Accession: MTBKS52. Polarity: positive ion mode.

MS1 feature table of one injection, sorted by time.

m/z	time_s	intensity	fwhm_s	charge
765.397	925	2.0e1	9	-
167.989	925	1.7e1	4	-
497.454	925	1.4e1	3	-
338.332	925	2.7e1	4	-
605.552	925	2.7e1	4	-
621.571	925	2.4e1	3	-
500.476	925	1.5e1	7	-
186.976	926	5.1e1	7	-
245.877	926	3.7e1	4	-
565.511	926	3.3e1	4	-
498.467	926	3.2e1	4	-
637.598	926	3.0e1	8	-
563.496	926	2.9e1	6	-
525.492	926	2.7e1	4	-
156.993	926	1.6e1	7	-
967.497	926	1.4e1	5	-
313.890	926	1.4e1	5	-
182.190	926	1.3e1	8	-
632.569	926	4.8e1	19	-
223.987	926	3.7e1	4	-
506.441	926	3.1e1	6	-
532.450	926	3.0e1	6	-
603.528	927	2.7e1	9	-
686.595	927	2.6e1	6	-
661.599	927	2.5e1	2	-
422.336	927	1.3e1	5	-
111.912	927	7.1e0	4	-
562.498	927	5.8e1	6	-
548.481	927	5.5e1	5	-
182.961	927	4.9e1	3	-
142.994	927	4.3e1	8	-
496.455	927	4.2e1	7	-
508.457	927	4.1e1	7	-
658.576	927	3.4e1	4	-
508.232	927	2.8e1	7	-
604.533	928	4.9e1	3	-
589.518	928	3.2e1	7	-
165.990	928	2.9e1	4	-
539.512	928	2.6e1	6	-
665.639	928	2.1e1	4	-
645.573	928	1.8e1	5	-
413.244	928	1.4e1	3	-
648.585	928	4.8e1	4	-
565.524	928	4.2e1	9	-
520.459	928	3.9e1	8	-
586.506	928	3.4e1	5	-
535.462	928	2.3e1	5	-
691.644	928	1.7e1	4	-
608.572	929	5.9e1	5	1
540.503	929	5.9e1	7	-
606.565	929	5.7e1	4	-
509.462	929	2.4e1	5	-
636.601	930	5.3e1	8	-
450.363	930	1.3e1	7	-
273.157	930	1.0e1	5	-
186.147	930	9.1e0	3	-
610.593	930	4.0e1	4	-
586.498	930	3.1e1	6	-
696.608	930	2.3e1	4	-
647.586	930	2.2e1	9	-
601.491	930	1.8e1	4	-
458.453	930	1.4e1	3	-
495.449	930	1.4e1	3	-
548.492	931	5.7e1	5	-
590.534	931	5.2e1	2	-
551.495	931	4.7e1	14	-
662.613	931	4.3e1	8	-
581.547	931	3.2e1	3	-
527.496	931	2.0e1	3	-
742.670	931	1.0e1	4	-
484.469	931	2.7e1	6	-
584.570	931	2.2e1	6	-
149.026	931	1.1e1	6	-
510.468	932	4.8e1	5	-
496.451	932	4.2e1	6	-
577.504	932	3.5e1	8	-
614.523	932	3.1e1	6	1
537.491	932	2.9e1	7	-
539.504	932	2.7e1	4	-
100.960	932	2.1e1	6	-
659.577	932	1.9e1	6	-
215.114	932	1.2e1	5	-
620.581	932	4.7e1	3	-
607.565	932	3.4e1	5	-
506.449	932	2.3e1	4	-
716.661	932	1.9e1	3	-
726.633	932	1.7e1	4	-
110.023	932	1.7e1	7	-
136.026	932	1.1e1	5	-
634.583	933	5.9e1	9	-
632.564	933	4.9e1	3	-
605.540	933	3.3e1	6	-
427.279	933	2.9e1	5	-
525.478	933	2.6e1	6	-
165.993	933	2.5e1	3	-
471.306	933	2.1e1	5	-
728.640	933	1.4e1	3	-
526.498	933	5.3e1	11	-
560.477	933	4.2e1	13	-
142.998	933	3.4e1	4	-
498.477	933	3.3e1	6	-
284.903	933	3.0e1	13	-
670.585	933	2.9e1	9	-
649.601	933	2.8e1	7	-
522.476	934	5.1e1	4	-
534.464	934	4.4e1	8	-
672.602	934	3.6e1	2	-
692.648	934	3.3e1	7	-
223.989	934	3.1e1	4	-
541.519	934	2.8e1	6	-
511.472	934	2.2e1	4	-
436.357	934	1.2e1	3	-
650.607	934	5.1e1	6	-
652.615	934	4.1e1	8	-
595.566	934	3.9e1	9	-
581.541	934	3.6e1	9	-
146.984	934	3.1e1	11	-
633.566	934	2.9e1	5	-
509.462	934	2.6e1	7	-
528.513	934	2.2e1	5	-
691.638	934	1.9e1	3	-
186.982	935	4.5e1	6	-
579.527	935	4.4e1	25	-
663.627	935	3.0e1	4	-
556.535	935	2.7e1	4	-
675.614	935	1.9e1	4	-
543.541	935	1.4e1	4	-
616.540	935	4.9e1	4	-
630.551	935	4.1e1	9	-
544.460	935	2.2e1	10	-
480.423	935	1.9e1	6	-
515.312	935	1.6e1	4	-
744.660	935	1.4e1	3	-
754.618	935	9.3e0	4	-
774.719	935	6.1e0	4	-
610.581	936	5.7e1	12	-
522.468	936	5.2e1	4	-
591.524	936	4.7e1	4	-
648.593	936	4.6e1	4	-
115.972	936	3.9e1	14	-
638.615	936	3.5e1	7	-
142.992	936	3.0e1	9	-
518.442	936	2.0e1	7	-
273.167	936	1.9e1	5	-
113.528	936	8.1e0	5	-
596.571	936	5.8e1	10	-
589.512	936	2.9e1	4	-
573.465	936	2.6e1	2	-
706.666	936	2.5e1	7	-
138.982	936	2.1e1	9	-
499.475	936	1.6e1	8	-
414.250	936	1.0e1	5	-
137.968	936	7.1e0	3	-
553.523	937	4.2e1	5	-
686.626	937	2.6e1	7	-
539.515	937	2.6e1	6	-
535.481	937	2.5e1	4	-
667.622	937	2.5e1	5	-
765.419	937	1.9e1	5	-
495.441	937	1.4e1	7	-
156.990	937	1.2e1	5	-
510.475	937	4.6e1	5	-
678.650	937	3.9e1	5	-
642.558	937	3.6e1	4	-
245.873	937	2.5e1	4	-
660.598	938	5.3e1	7	-
607.553	938	4.7e1	9	-
577.517	938	4.2e1	4	-
574.500	938	4.1e1	7	-
642.547	938	3.4e1	8	-
182.963	938	4.2e1	5	-
672.583	938	3.7e1	5	-
587.503	938	2.3e1	6	-
525.494	938	2.2e1	5	-
629.545	938	2.0e1	5	-
182.196	938	1.4e1	3	-
731.637	938	1.2e1	3	-
186.978	939	4.1e1	8	-
704.648	939	3.2e1	8	-
633.577	939	3.2e1	6	-
700.595	939	2.9e1	6	-
927.171	939	2.3e1	4	-
102.132	939	1.9e1	4	-
699.598	939	1.7e1	6	-
495.450	939	1.1e1	5	-
724.661	939	1.1e1	3	-
593.542	939	4.8e1	7	-
662.609	939	4.7e1	4	-
223.983	939	3.5e1	5	-
145.957	939	3.0e1	6	-
647.584	939	2.9e1	4	-
615.528	939	2.4e1	5	-
617.391	939	2.4e1	5	-
101.513	939	2.4e1	9	-
513.489	939	2.1e1	5	-
494.791	939	1.1e1	3	-
659.589	940	2.6e1	5	-
689.621	940	2.1e1	6	-
441.275	940	2.0e1	7	-
215.119	940	1.8e1	6	-
